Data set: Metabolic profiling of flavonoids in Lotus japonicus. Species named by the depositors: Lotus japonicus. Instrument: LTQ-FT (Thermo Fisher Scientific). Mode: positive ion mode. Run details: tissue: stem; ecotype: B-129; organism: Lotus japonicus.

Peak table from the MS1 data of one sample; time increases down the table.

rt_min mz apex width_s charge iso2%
13.16 1232.7878 1.3e4 12 1 36
13.16 458.2229 9.2e3 16 - -
13.19 309.9974 1.3e4 4 - -
13.23 496.1144 9.5e3 7 1 21
13.23 385.1276 8.6e3 4 - -
13.25 398.2018 1.4e4 9 1 -
13.25 245.0765 1.1e4 7 - -
13.26 511.1767 8.7e3 6 - -
13.28 385.1286 1.8e4 5 1 -
13.28 289.0892 8.2e3 12 - -
13.35 349.1103 1.5e4 7 1 -
13.37 344.1549 1.5e4 7 - -
13.38 235.1803 1.4e4 18 - -
13.40 376.0378 2.0e4 16 - -
13.40 823.4110 1.1e4 9 1 -
13.40 367.1031 9.2e3 8 - -
13.44 351.0007 8.4e3 29 - -
13.45 378.0349 2.2e4 89 - -
13.45 308.0004 1.7e4 16 1 105
13.49 540.6119 2.3e4 15 3 -
13.52 349.9929 9.4e3 29 1 -
13.54 308.0004 1.5e4 10 - -
13.56 376.0379 2.0e4 73 - -
13.58 818.9809 2.6e4 38 - -
13.60 812.9895 1.9e4 38 1 -
13.60 314.0908 1.4e4 21 - -
13.61 387.2236 9.3e3 7 - -
13.65 817.9876 1.4e4 40 - -
13.65 820.9779 8.3e3 39 - -
13.67 483.0654 1.7e4 36 - -
13.67 819.9849 8.8e3 37 - -
13.70 314.0909 2.2e4 12 2 -
13.70 308.0004 1.2e4 9 - -
13.72 532.1868 1.0e4 13 1 -
13.72 537.1423 9.2e3 17 - -
13.76 362.0859 1.4e4 8 - -
13.77 637.1885 9.0e3 12 - -
13.83 420.1111 1.1e4 15 - -
13.83 1232.7884 9.3e3 11 1 -
13.86 380.3005 2.9e4 13 1 -
13.86 529.2236 1.4e4 11 1 -
13.88 304.6405 9.0e3 182 2 -
13.90 442.2281 1.3e4 9 1 -
13.90 249.2058 1.1e4 10 - -
13.90 389.1491 9.2e3 12 2 -
13.92 670.1877 1.2e4 20 - -
13.95 308.0003 1.0e4 4 - -
13.97 815.9904 1.1e4 12 - -
13.97 384.2227 1.0e4 10 - -
13.99 812.9896 1.6e4 10 1 -
14.06 637.1885 1.9e4 8 2 -
14.06 649.1563 1.6e4 10 1 -
14.06 249.2058 1.1e4 6 - -
14.08 313.5876 1.7e4 8 1 -
14.08 314.0887 1.6e4 12 2 -
14.08 308.0004 1.1e4 7 - -
14.08 235.1802 1.1e4 23 - -
14.08 498.1320 8.2e3 6 - -
14.09 440.1514 1.4e4 6 2 -
14.09 665.1216 8.2e3 8 - -
14.11 638.1970 1.4e4 6 2 -
14.11 275.1096 8.4e3 7 - -
14.15 432.1862 1.6e4 10 1 -
14.16 527.2308 1.1e4 7 1 -
14.16 275.1099 9.8e3 7 1 -
14.20 579.2029 2.2e4 7 1 -
14.20 309.9975 1.4e4 23 - -
14.22 420.1110 1.2e4 8 1 -
14.22 414.1388 1.1e4 7 2 -
14.23 249.2058 9.4e3 9 - -
14.32 308.0004 1.3e4 20 - -
14.34 703.1376 9.1e3 13 1 -
14.36 782.2551 1.2e4 6 1 -
14.36 687.1737 1.1e4 14 1 -
14.38 378.0349 1.7e4 11 - -
14.40 235.1803 1.0e4 22 - -
14.47 378.0349 1.5e4 8 - -
14.47 249.2058 1.2e4 15 - -
14.48 271.1877 1.0e4 17 - -
14.53 516.3022 9.5e3 7 - -
14.53 589.1195 9.3e3 6 - -
14.55 271.1878 1.0e4 12 - -
14.58 308.0003 1.3e4 8 1 85
14.60 458.1576 1.0e4 13 2 -
14.63 249.2058 1.1e4 12 - -
14.65 687.1737 1.0e4 8 - -
14.70 235.1803 1.1e4 11 - -
14.74 271.1877 1.0e4 11 - -
14.76 308.0004 1.1e4 16 - -
14.78 816.9839 2.1e4 40 - -
14.78 815.9904 9.2e3 12 - -
14.81 818.9810 1.1e4 40 - -
14.91 309.9975 1.3e4 18 1 -
14.98 321.0986 2.2e4 10 - -
14.98 271.1877 1.2e4 11 1 -
14.98 249.2058 1.1e4 17 1 -
15.08 235.1803 9.6e3 7 - -
15.11 308.0004 1.2e4 11 - -
15.11 466.2147 9.7e3 8 2 -
15.15 309.9974 1.2e4 6 - -
